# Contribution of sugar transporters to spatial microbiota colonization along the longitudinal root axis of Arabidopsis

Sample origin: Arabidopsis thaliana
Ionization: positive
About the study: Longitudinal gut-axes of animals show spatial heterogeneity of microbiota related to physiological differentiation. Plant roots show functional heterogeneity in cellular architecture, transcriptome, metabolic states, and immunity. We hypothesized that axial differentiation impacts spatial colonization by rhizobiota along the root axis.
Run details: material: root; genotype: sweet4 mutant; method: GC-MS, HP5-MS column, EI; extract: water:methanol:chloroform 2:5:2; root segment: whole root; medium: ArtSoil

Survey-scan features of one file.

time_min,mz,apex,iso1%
14.20,174.1,4.0e3,-
14.20,316.0,2.7e3,34
14.22,254.1,1.8e3,-
14.26,379.2,3.9e3,-
14.26,380.1,1.6e3,-
14.26,146.1,8.1e3,-
14.28,111.0,1.6e3,-
14.28,135.0,3.7e3,-
14.28,85.0,2.8e3,-
14.28,261.0,1.7e3,-
14.28,183.0,1.6e3,-
14.28,101.0,1.1e4,-
14.28,176.0,9.4e3,-
14.28,116.0,9.3e3,-
14.28,100.0,8.9e3,-
14.28,130.0,8.9e3,-
14.28,172.1,8.3e3,-
14.28,72.1,8.3e3,-
14.28,191.1,7.8e3,-
14.28,156.0,7.4e3,-
14.28,205.1,7.2e3,-
14.28,264.1,7.0e3,23
14.28,204.1,6.8e3,-
14.28,232.1,5.9e3,-
14.28,288.1,5.8e3,30
14.28,218.1,5.8e3,-
14.28,258.0,5.4e3,-
14.28,230.1,4.9e3,-
14.28,244.1,4.8e3,-
14.28,113.0,4.3e3,-
14.28,115.0,4.0e3,-
14.28,102.0,3.6e3,-
14.28,228.0,3.6e3,-
14.28,200.0,3.6e3,-
14.28,99.0,3.4e3,-
14.28,234.1,3.4e3,-
14.28,422.1,3.2e3,35
14.28,142.0,3.1e3,-
14.28,226.0,2.6e3,-
14.28,177.0,2.5e3,-
14.28,86.0,2.5e3,-
14.28,304.1,2.4e3,-
14.28,206.1,2.4e3,-
14.28,378.2,2.2e3,-
14.28,114.0,2.1e3,-
14.28,185.0,1.9e3,-
14.28,259.0,1.9e3,-
14.28,307.1,1.7e3,-
14.28,273.0,1.7e3,-
14.28,242.0,1.6e3,-
14.28,302.0,1.6e3,-
14.28,98.0,1.6e3,-
14.28,333.1,1.5e3,-
14.28,141.0,1.5e3,-
14.28,331.0,1.5e3,-
14.28,168.0,1.5e3,-
14.29,217.1,1.3e4,-
14.29,247.1,1.2e4,-
14.29,189.0,1.0e4,-
14.29,214.1,5.8e3,-
14.29,257.1,5.1e3,-
14.29,188.0,4.9e3,-
14.29,229.0,3.8e3,-
14.29,248.1,3.7e3,-
14.29,184.0,3.7e3,-
14.29,215.1,3.6e3,-
14.29,190.0,3.6e3,-
14.29,332.1,3.5e3,-
14.29,272.1,3.5e3,-
14.29,216.1,3.4e3,-
14.29,83.0,3.3e3,-
14.29,406.1,3.2e3,32
14.29,61.0,3.1e3,-
14.29,233.0,2.9e3,-
14.29,347.1,2.8e3,36
14.29,84.0,2.8e3,-
14.29,192.0,2.5e3,-
14.29,201.0,2.3e3,-
14.29,128.0,2.3e3,-
14.29,186.0,2.3e3,-
14.29,160.0,2.1e3,-
14.29,171.0,1.8e3,-
14.29,170.0,1.8e3,-
14.29,391.1,1.8e3,-
14.29,154.0,1.7e3,-
14.29,260.1,1.7e3,-
14.29,305.1,1.7e3,-
14.29,274.0,1.6e3,-
14.29,286.0,1.6e3,27
14.29,303.0,1.5e3,-
14.29,362.1,1.5e3,-
14.29,276.0,1.4e3,-
14.29,163.0,4.6e3,-
14.29,256.0,3.0e3,-
14.29,203.0,2.6e3,-
14.29,82.0,1.5e3,-
14.29,198.0,1.5e3,-
14.32,275.1,2.4e3,-
14.32,210.9,1.9e3,-
14.35,335.1,5.5e3,33
